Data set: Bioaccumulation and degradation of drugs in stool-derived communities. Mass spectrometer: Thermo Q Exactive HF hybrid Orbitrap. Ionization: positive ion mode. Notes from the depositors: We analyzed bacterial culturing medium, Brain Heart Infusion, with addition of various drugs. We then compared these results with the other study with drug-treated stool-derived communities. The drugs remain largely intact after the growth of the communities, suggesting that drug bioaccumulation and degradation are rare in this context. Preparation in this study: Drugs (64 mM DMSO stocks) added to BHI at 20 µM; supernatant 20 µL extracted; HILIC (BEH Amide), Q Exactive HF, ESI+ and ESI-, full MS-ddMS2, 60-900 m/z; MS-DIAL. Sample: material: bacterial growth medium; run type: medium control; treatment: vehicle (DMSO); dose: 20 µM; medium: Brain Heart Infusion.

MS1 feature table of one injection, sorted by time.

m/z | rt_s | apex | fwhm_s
185.0921 | 132 | 7.6e5 | 3
250.1187 | 132 | 7.0e5 | 3
190.1075 | 132 | 5.6e5 | 2
150.0584 | 132 | 5.5e5 | 7
720.3819 | 132 | 5.2e5 | 3
145.1336 | 132 | 4.9e5 | 2
415.2187 | 132 | 4.8e5 | 4
504.2920 | 132 | 3.8e5 | 2
553.2985 | 132 | 3.6e5 | 5
404.1330 | 133 | 2.6e6 | 2
689.4348 | 133 | 2.3e6 | 3
235.0748 | 133 | 1.7e6 | 3
217.1183 | 133 | 9.0e5 | 3
429.2347 | 133 | 8.5e5 | 2
279.6681 | 133 | 6.7e5 | 2
199.1079 | 133 | 6.4e5 | 6
123.0555 | 133 | 5.6e5 | 3
188.1394 | 133 | 4.5e5 | 1
318.1661 | 133 | 4.4e5 | 3
483.2874 | 133 | 4.4e5 | 2
183.0765 | 133 | 4.2e5 | 2
266.1138 | 133 | 3.9e5 | 2
243.1341 | 133 | 3.9e5 | 5
189.1234 | 133 | 3.7e5 | 5
273.1559 | 133 | 3.7e5 | 2
336.1558 | 133 | 3.4e5 | 2
344.1817 | 133 | 2.9e6 | 2
345.2212 | 133 | 1.7e6 | 3
225.1236 | 133 | 1.3e6 | 5
317.1820 | 133 | 1.1e6 | 3
484.3132 | 133 | 9.2e5 | 2
232.1676 | 133 | 8.0e5 | 4
232.1292 | 133 | 5.6e5 | 4
219.0976 | 133 | 5.1e5 | 4
653.3401 | 133 | 5.0e5 | 4
265.6527 | 133 | 4.6e5 | 2
132.5721 | 133 | 4.5e5 | 2
291.1340 | 133 | 3.9e5 | 2
419.2323 | 133 | 1.8e6 | 2
203.1293 | 133 | 1.0e6 | 2
228.1232 | 133 | 7.6e5 | 2
162.0762 | 133 | 6.8e5 | 4
193.0973 | 133 | 5.9e5 | 3
272.1243 | 133 | 4.7e5 | 2
338.1823 | 134 | 2.2e6 | 2
233.1035 | 134 | 2.0e6 | 2
329.1499 | 134 | 1.4e6 | 2
279.0978 | 134 | 1.1e6 | 2
474.2353 | 134 | 1.0e6 | 2
334.1398 | 134 | 6.6e5 | 2
719.0586 | 134 | 5.7e5 | 2
444.0568 | 134 | 4.3e5 | 2
499.0569 | 134 | 4.3e5 | 2
707.0764 | 134 | 3.9e5 | 2
340.0476 | 134 | 3.6e5 | 2
713.0674 | 134 | 2.9e6 | 3
343.1878 | 134 | 2.8e6 | 2
711.0701 | 134 | 2.5e6 | 3
717.0616 | 134 | 1.3e6 | 3
709.0733 | 134 | 1.3e6 | 3
338.0504 | 134 | 5.7e5 | 2
226.1186 | 134 | 5.3e5 | 2
132.0657 | 135 | 2.8e6 | 2
202.0823 | 135 | 2.4e6 | 2
146.0812 | 135 | 1.6e6 | 3
185.0557 | 135 | 9.9e5 | 2
213.0869 | 135 | 8.1e5 | 3
229.0834 | 135 | 7.3e5 | 2
63.7900 | 135 | 4.6e5 | 2
171.1129 | 135 | 4.5e5 | 8
136.0759 | 135 | 3.7e5 | 7
160.1082 | 135 | 2.9e6 | 3
247.1080 | 135 | 2.1e6 | 2
336.1921 | 135 | 1.5e6 | 3
253.0300 | 135 | 1.3e6 | 2
490.2764 | 135 | 1.2e6 | 4
332.1276 | 135 | 7.1e5 | 2
371.1929 | 135 | 7.0e5 | 3
427.2073 | 135 | 5.8e5 | 3
445.3022 | 135 | 4.2e5 | 3
273.1919 | 136 | 2.5e6 | 2
375.1915 | 136 | 1.6e6 | 2
159.1242 | 136 | 1.5e6 | 1
157.1085 | 136 | 1.5e6 | 3
237.1348 | 136 | 7.8e5 | 4
321.1558 | 136 | 6.2e5 | 2
249.1238 | 136 | 6.0e5 | 1
257.1499 | 136 | 5.9e5 | 4
288.1557 | 136 | 5.5e5 | 2
256.1299 | 136 | 5.1e5 | 2
86.9091 | 136 | 5.0e5 | 3
212.1397 | 136 | 4.4e5 | 2
242.1865 | 136 | 4.5e6 | 2
227.1391 | 136 | 4.3e6 | 2
229.0643 | 136 | 3.8e6 | 2
141.1023 | 136 | 3.2e6 | 2
216.0980 | 136 | 3.0e6 | 4
196.0969 | 136 | 2.5e6 | 2
408.2244 | 136 | 1.9e6 | 2
287.1717 | 136 | 1.5e6 | 2
84.9117 | 136 | 1.5e6 | 2
74.0969 | 136 | 1.5e6 | 2
210.1006 | 136 | 1.4e6 | 1
235.1439 | 136 | 7.9e5 | 2
130.0500 | 136 | 6.0e5 | 5
185.1650 | 136 | 5.7e5 | 2
201.1236 | 136 | 5.6e5 | 2
712.4142 | 136 | 4.1e5 | 2
375.2032 | 136 | 3.9e5 | 2
260.1430 | 136 | 4.7e6 | 2
84.0812 | 136 | 3.3e6 | 2
477.2378 | 136 | 2.2e6 | 2
269.1261 | 136 | 2.0e6 | 2
114.8928 | 136 | 1.3e6 | 3
199.0715 | 136 | 1.2e6 | 3
182.9852 | 136 | 1.1e6 | 2
213.1598 | 136 | 6.5e5 | 2
112.8960 | 137 | 4.9e6 | 4
499.1989 | 137 | 3.3e6 | 2
215.1391 | 137 | 1.8e6 | 1
145.1084 | 137 | 1.7e6 | 2
515.1934 | 137 | 1.4e6 | 2
96.3098 | 137 | 1.3e6 | 2
96.3117 | 137 | 9.7e5 | 1
601.3345 | 137 | 8.9e5 | 2
359.2288 | 137 | 8.7e5 | 2
354.9417 | 137 | 8.4e5 | 1
297.1325 | 137 | 8.2e5 | 3
117.0578 | 137 | 7.3e5 | 1
210.1286 | 137 | 4.0e6 | 2
146.0602 | 137 | 3.6e6 | 2
144.0809 | 137 | 3.2e6 | 2
91.0546 | 137 | 2.9e6 | 2
159.0918 | 137 | 2.7e6 | 2
664.1919 | 137 | 2.6e6 | 1
132.0809 | 137 | 2.0e6 | 3
165.4884 | 137 | 1.6e6 | 2
166.6873 | 137 | 1.5e6 | 2
167.0582 | 137 | 1.5e6 | 1
190.0863 | 137 | 1.5e6 | 2
409.1872 | 137 | 1.3e6 | 1
77.0395 | 137 | 1.2e6 | 2
93.0702 | 137 | 9.3e5 | 1
170.0599 | 137 | 8.9e5 | 1
119.0731 | 137 | 7.8e5 | 2
484.0442 | 137 | 3.9e6 | 1
130.0652 | 137 | 3.5e6 | 2
553.3346 | 137 | 3.0e6 | 5
648.0671 | 137 | 2.1e6 | 1
591.2904 | 137 | 2.0e6 | 4
315.9304 | 137 | 1.8e6 | 2
206.0946 | 137 | 1.7e6 | 2
207.1129 | 137 | 1.3e6 | 2
315.1815 | 137 | 1.2e6 | 2
370.1740 | 137 | 1.2e6 | 3
364.9704 | 137 | 1.0e6 | 2
317.9283 | 137 | 9.1e5 | 2
302.5213 | 137 | 7.1e5 | 3
148.0758 | 137 | 6.3e5 | 2
282.0488 | 138 | 4.0e6 | 3
528.9945 | 138 | 2.7e6 | 2
353.1375 | 138 | 1.8e6 | 2
244.0929 | 138 | 1.4e6 | 2
112.0508 | 138 | 1.2e6 | 2
79.9902 | 138 | 1.1e6 | 2
458.1995 | 138 | 1.0e6 | 1
537.1548 | 138 | 9.8e5 | 2
158.1177 | 138 | 9.4e5 | 6
60.4989 | 138 | 8.5e5 | 2
105.0702 | 138 | 8.0e5 | 2
60.4998 | 138 | 6.5e5 | 2
409.9207 | 138 | 4.4e6 | 2
206.8859 | 138 | 3.2e6 | 2
124.9228 | 138 | 2.3e6 | 2
404.1348 | 138 | 1.4e6 | 4
437.2161 | 138 | 1.4e6 | 6
327.9575 | 138 | 1.4e6 | 2
411.9192 | 138 | 1.1e6 | 2
201.0888 | 138 | 1.1e6 | 3
545.1177 | 138 | 1.1e6 | 2
314.2074 | 138 | 9.2e5 | 2
208.8841 | 138 | 7.8e5 | 2
602.3661 | 138 | 6.8e5 | 3
378.1189 | 138 | 6.1e5 | 3
131.1180 | 139 | 4.4e6 | 2
290.8473 | 139 | 4.3e6 | 3
433.2446 | 139 | 2.3e6 | 3
252.0457 | 139 | 2.0e6 | 4
131.6762 | 139 | 1.7e6 | 2
114.0915 | 139 | 1.4e6 | 6
249.1268 | 139 | 1.0e6 | 2
488.0963 | 139 | 7.1e5 | 3
132.5283 | 139 | 2.3e6 | 2
399.2603 | 139 | 1.9e6 | 7
427.2189 | 139 | 1.7e6 | 3
293.9733 | 139 | 1.7e6 | 2
465.1748 | 139 | 1.4e6 | 2
377.9346 | 139 | 1.4e6 | 2
459.8978 | 139 | 1.4e6 | 2
302.1501 | 139 | 1.3e6 | 3
